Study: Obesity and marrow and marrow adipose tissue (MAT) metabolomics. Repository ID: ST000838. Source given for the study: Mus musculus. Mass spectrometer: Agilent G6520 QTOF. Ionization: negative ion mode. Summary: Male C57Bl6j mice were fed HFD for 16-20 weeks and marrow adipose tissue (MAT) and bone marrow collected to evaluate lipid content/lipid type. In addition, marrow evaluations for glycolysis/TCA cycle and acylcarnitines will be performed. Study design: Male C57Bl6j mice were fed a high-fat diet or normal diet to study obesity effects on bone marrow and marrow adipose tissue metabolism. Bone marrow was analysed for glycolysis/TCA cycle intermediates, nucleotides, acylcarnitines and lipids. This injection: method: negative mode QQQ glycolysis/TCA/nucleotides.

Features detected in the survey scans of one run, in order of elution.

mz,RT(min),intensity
765.348,15.88,6.8e2
415.183,15.89,9.5e2
435.292,15.89,8.2e2
276.937,15.91,9.8e2
372.138,15.91,9.3e2
325.171,15.93,1.1e3
374.148,15.93,8.7e2
119.019,15.94,1.2e3
445.252,15.94,9.6e2
401.203,15.94,8.7e2
310.107,15.94,8.2e2
334.142,15.94,7.1e2
390.131,15.98,1.2e3
177.039,15.98,8.7e2
227.203,15.98,8.4e2
416.142,15.99,9.2e2
285.098,15.99,7.1e2
270.900,16.01,1.1e3
459.312,16.01,9.3e2
420.231,16.01,7.5e2
541.288,16.03,7.3e2
155.868,16.03,6.8e2
367.070,16.04,1.2e3
474.247,16.04,1.2e3
348.097,16.04,9.2e2
401.199,16.04,9.0e2
380.979,16.04,8.4e2
325.178,16.06,1.1e3
491.267,16.06,1.1e3
403.190,16.06,8.9e2
331.921,16.06,8.3e2
581.354,16.06,7.7e2
459.217,16.06,7.6e2
319.091,16.06,7.1e2
516.281,16.08,1.3e3
460.237,16.08,1.1e3
333.119,16.08,6.7e2
418.233,16.09,1.1e3
432.269,16.09,6.7e2
276.934,16.13,8.6e2
227.201,16.13,7.2e2
391.123,16.13,7.0e2
352.030,16.13,6.8e2
423.094,16.13,6.8e2
372.143,16.14,7.7e2
506.290,16.14,7.4e2
256.963,16.14,6.6e2
136.891,16.16,9.2e2
474.256,16.18,1.1e3
328.962,16.18,7.8e2
352.864,16.18,7.4e2
664.345,16.18,7.3e2
464.268,16.19,1.1e3
346.100,16.19,9.0e2
313.911,16.21,1.2e3
442.870,16.21,9.3e2
214.918,16.21,8.2e2
241.221,16.21,7.0e2
519.282,16.23,9.6e2
338.903,16.23,9.0e2
307.143,16.23,6.7e2
337.904,16.24,1.1e3
197.001,16.24,6.8e2
318.071,16.26,8.7e2
440.879,16.26,7.5e2
375.186,16.26,7.0e2
418.231,16.28,1.1e3
545.294,16.28,1.0e3
372.143,16.28,9.1e2
275.113,16.29,9.0e2
491.280,16.31,1.1e3
514.296,16.34,1.1e3
544.304,16.34,9.9e2
516.286,16.36,1.1e3
579.333,16.36,9.9e2
518.291,16.36,8.7e2
636.360,16.36,8.5e2
558.326,16.36,8.4e2
408.285,16.36,7.3e2
359.115,16.36,7.1e2
431.186,16.37,1.1e3
346.097,16.37,9.2e2
464.275,16.39,8.6e2
374.145,16.39,7.5e2
431.182,16.41,1.0e3
358.162,16.41,1.0e3
697.357,16.41,1.0e3
432.266,16.41,9.6e2
196.998,16.41,7.1e2
347.212,16.42,8.1e2
136.887,16.42,7.4e2
241.219,16.42,6.8e2
209.064,16.44,9.9e2
233.105,16.44,8.5e2
275.056,16.44,8.1e2
403.193,16.44,7.6e2
328.020,16.44,6.8e2
270.901,16.46,1.1e3
330.083,16.46,9.2e2
262.073,16.46,6.8e2
485.269,16.47,1.2e3
572.333,16.47,7.5e2
475.289,16.49,9.9e2
546.315,16.49,8.8e2
397.868,16.49,8.2e2
459.310,16.51,8.6e2
431.193,16.51,7.7e2
260.923,16.52,8.3e2
352.860,16.52,7.8e2
434.299,16.54,1.2e3
418.230,16.54,1.1e3
367.069,16.54,1.0e3
372.138,16.54,8.6e2
663.357,16.56,9.1e2
528.295,16.56,7.9e2
287.065,16.56,7.5e2
263.113,16.57,1.1e3
474.255,16.57,9.5e2
136.890,16.57,8.5e2
544.299,16.57,8.1e2
333.119,16.59,8.0e2
636.359,16.61,8.0e2
514.300,16.62,1.2e3
372.139,16.64,1.0e3
250.044,16.64,8.1e2
665.334,16.66,8.2e2
420.221,16.66,7.8e2
528.285,16.66,6.7e2
334.143,16.67,7.6e2
417.182,16.67,7.4e2
227.203,16.69,8.0e2
435.285,16.71,9.1e2
445.245,16.72,1.3e3
474.251,16.72,1.2e3
637.351,16.72,1.1e3
617.351,16.72,8.1e2
459.308,16.72,7.7e2
544.307,16.72,7.7e2
275.110,16.74,1.0e3
415.183,16.74,9.2e2
477.262,16.74,8.9e2
442.870,16.74,7.9e2
357.002,16.74,7.6e2
450.309,16.74,7.2e2
518.284,16.76,8.3e2
297.031,16.76,7.8e2
464.266,16.76,7.7e2
664.343,16.76,7.3e2
318.072,16.76,7.1e2
261.128,16.77,8.7e2
511.289,16.77,7.8e2
417.186,16.77,7.6e2
528.295,16.77,7.5e2
374.140,16.77,7.1e2
152.988,16.77,6.9e2
377.090,16.77,6.9e2
194.913,16.79,1.1e3
431.181,16.79,1.0e3
500.266,16.81,1.1e3
477.272,16.81,9.6e2
281.250,16.81,9.3e2
136.890,16.81,8.9e2
346.094,16.81,8.7e2
440.876,16.81,8.4e2
144.993,16.81,7.0e2
346.098,16.82,1.1e3
233.105,16.82,9.0e2
219.089,16.84,1.1e3
506.296,16.84,7.8e2
464.273,16.86,9.1e2
261.123,16.86,8.5e2
528.285,16.86,7.9e2
709.361,16.86,6.9e2
527.281,16.87,1.3e3
511.279,16.87,9.2e2
403.186,16.87,8.2e2
380.980,16.87,6.9e2
401.200,16.89,8.0e2
233.099,16.89,7.8e2
391.117,16.89,7.1e2
177.041,16.91,1.2e3
203.094,16.91,9.7e2
498.256,16.91,8.3e2
289.102,16.91,7.7e2
173.078,16.92,9.5e2
581.366,16.92,8.4e2
417.190,16.92,7.7e2
418.227,16.94,1.1e3
416.268,16.94,7.9e2
519.287,16.96,8.6e2
358.159,16.96,8.5e2
156.946,16.96,8.2e2
191.055,16.97,1.1e3
161.843,16.99,1.2e3
194.909,16.99,1.1e3
209.065,16.99,1.0e3
161.047,16.99,1.0e3
528.297,16.99,8.1e2
681.353,16.99,6.9e2
418.232,17.00,1.2e3
145.051,17.00,1.0e3
260.921,17.00,8.6e2
665.336,17.00,8.1e2
235.925,17.00,8.0e2
420.220,17.00,6.8e2
491.267,17.02,1.3e3
233.062,17.02,1.2e3
516.291,17.02,1.2e3
447.260,17.02,1.1e3
219.087,17.02,1.0e3
415.181,17.02,1.0e3
159.847,17.02,9.4e2
289.094,17.02,8.3e2
263.109,17.02,6.7e2
637.347,17.04,1.2e3
514.294,17.04,1.1e3
358.159,17.04,1.0e3
519.277,17.04,9.1e2
263.059,17.04,7.5e2
189.078,17.04,7.1e2
699.358,17.05,1.0e3
203.090,17.05,8.1e2
511.280,17.05,7.5e2
484.244,17.05,7.2e2
639.316,17.05,6.7e2
621.326,17.07,1.1e3
417.184,17.07,7.6e2
328.964,17.07,7.5e2
180.993,17.07,7.3e2
391.125,17.07,7.0e2
474.246,17.09,1.2e3
238.981,17.09,1.2e3
545.295,17.09,1.1e3
230.987,17.09,7.6e2
572.330,17.09,6.6e2
532.315,17.10,1.2e3
506.286,17.10,8.0e2
330.085,17.10,7.1e2
464.269,17.12,9.4e2
195.998,17.12,7.8e2
581.348,17.12,6.9e2
329.928,17.12,6.7e2
543.291,17.14,8.7e2
558.321,17.14,8.0e2
214.916,17.14,7.5e2
195.035,17.15,1.0e3
275.108,17.15,9.0e2
338.901,17.15,8.2e2
294.893,17.17,9.3e2
442.870,17.17,7.7e2
683.342,17.17,7.2e2
133.015,17.19,1.3e3
617.346,17.19,7.1e2
212.933,17.20,9.6e2
519.283,17.20,8.6e2
546.314,17.22,1.2e3
408.284,17.22,1.1e3
195.994,17.22,8.7e2
338.896,17.22,8.6e2
156.947,17.22,8.3e2
340.037,17.22,7.6e2
591.319,17.22,7.4e2
180.992,17.22,6.9e2
208.072,17.24,8.7e2
59.015,17.24,7.7e2
419.222,17.25,1.3e3
313.908,17.25,1.2e3
475.283,17.25,1.1e3
328.959,17.25,7.2e2
233.061,17.27,9.3e2
238.982,17.29,7.3e2
352.861,17.29,7.0e2
765.346,17.29,6.9e2
306.065,17.30,7.9e2
636.363,17.30,7.7e2
516.283,17.32,1.1e3
500.271,17.32,9.4e2
225.047,17.32,7.4e2
253.021,17.34,1.2e3
134.866,17.34,1.0e3
621.328,17.34,8.3e2
528.292,17.34,8.0e2
403.192,17.35,8.5e2
360.142,17.35,8.4e2
191.022,17.35,6.9e2
419.215,17.39,1.2e3
544.304,17.39,1.1e3
475.280,17.40,8.9e2
128.036,17.40,8.8e2
208.073,17.40,7.4e2
196.997,17.40,6.9e2
291.099,17.42,1.1e3
235.925,17.42,8.6e2
417.185,17.42,7.4e2
421.224,17.44,9.8e2
545.298,17.44,9.1e2
275.108,17.44,8.2e2
318.073,17.44,7.2e2
672.339,17.44,6.9e2
227.204,17.44,6.8e2
511.288,17.45,7.2e2
516.291,17.47,1.0e3
617.346,17.47,7.8e2
527.280,17.49,1.0e3
329.025,17.49,9.9e2
390.256,17.50,1.1e3
415.181,17.50,9.2e2
464.269,17.50,9.1e2
367.889,17.50,7.1e2
485.264,17.52,1.1e3
332.130,17.52,6.8e2
225.046,17.52,6.8e2
464.275,17.54,1.1e3
431.185,17.55,8.8e2
375.181,17.55,7.7e2
416.271,17.57,1.2e3
138.984,17.57,1.0e3
403.189,17.57,8.9e2
372.138,17.57,8.9e2
665.335,17.57,8.6e2
519.283,17.57,8.4e2
421.221,17.57,7.5e2
374.143,17.57,7.4e2
562.307,17.57,7.1e2
253.020,17.59,1.0e3
233.061,17.59,9.2e2
328.963,17.59,6.7e2
261.063,17.60,1.1e3
195.997,17.60,7.6e2
331.923,17.62,9.3e2
435.284,17.64,8.5e2
621.325,17.65,8.2e2
636.361,17.67,7.7e2
511.284,17.67,7.5e2
431.277,17.67,7.0e2
329.027,17.68,9.6e2
518.284,17.68,8.9e2
136.890,17.68,7.0e2
276.052,17.70,1.2e3
195.035,17.70,1.1e3
401.202,17.70,8.7e2
341.036,17.72,1.1e3
475.285,17.72,8.8e2
214.915,17.72,8.3e2
565.264,17.72,7.4e2
325.182,17.72,6.8e2
464.272,17.73,9.8e2
259.819,17.75,1.2e3
391.123,17.75,8.0e2
263.056,17.77,8.7e2
519.280,17.77,8.5e2
681.360,17.78,7.7e2
248.048,17.82,1.2e3
699.359,17.82,1.1e3
372.135,17.82,9.3e2
136.892,17.82,8.7e2
516.286,17.83,1.2e3
194.913,17.83,9.7e2
419.215,17.85,1.2e3
475.294,17.87,9.5e2
360.143,17.87,8.2e2
697.353,17.88,1.2e3
617.352,17.88,7.9e2
281.251,17.88,6.6e2
177.041,17.90,1.1e3
447.265,17.90,1.1e3
421.228,17.90,8.5e2
459.310,17.92,9.8e2
372.138,17.92,9.4e2
681.347,17.92,7.1e2
356.998,17.93,9.2e2
335.800,17.93,8.1e2
360.150,17.93,7.4e2
511.296,17.93,7.0e2
532.314,17.95,1.2e3
209.066,17.95,1.2e3
605.346,17.95,1.0e3
346.095,17.95,1.0e3
518.291,17.95,8.2e2
367.066,17.95,8.2e2
269.940,17.95,6.8e2
514.294,17.97,1.1e3
432.271,17.97,8.1e2
367.907,17.97,7.0e2
374.148,17.97,6.9e2
390.133,17.98,1.1e3
579.332,17.98,1.1e3
543.297,17.98,1.0e3
408.281,17.98,9.8e2
208.072,17.98,9.4e2
476.333,17.98,8.9e2
664.339,17.98,7.5e2
138.984,17.98,7.3e2
471.255,18.00,1.2e3
491.281,18.00,1.1e3
445.242,18.02,1.2e3
419.210,18.02,1.1e3
341.033,18.02,1.0e3
711.350,18.02,8.9e2
765.348,18.02,8.5e2
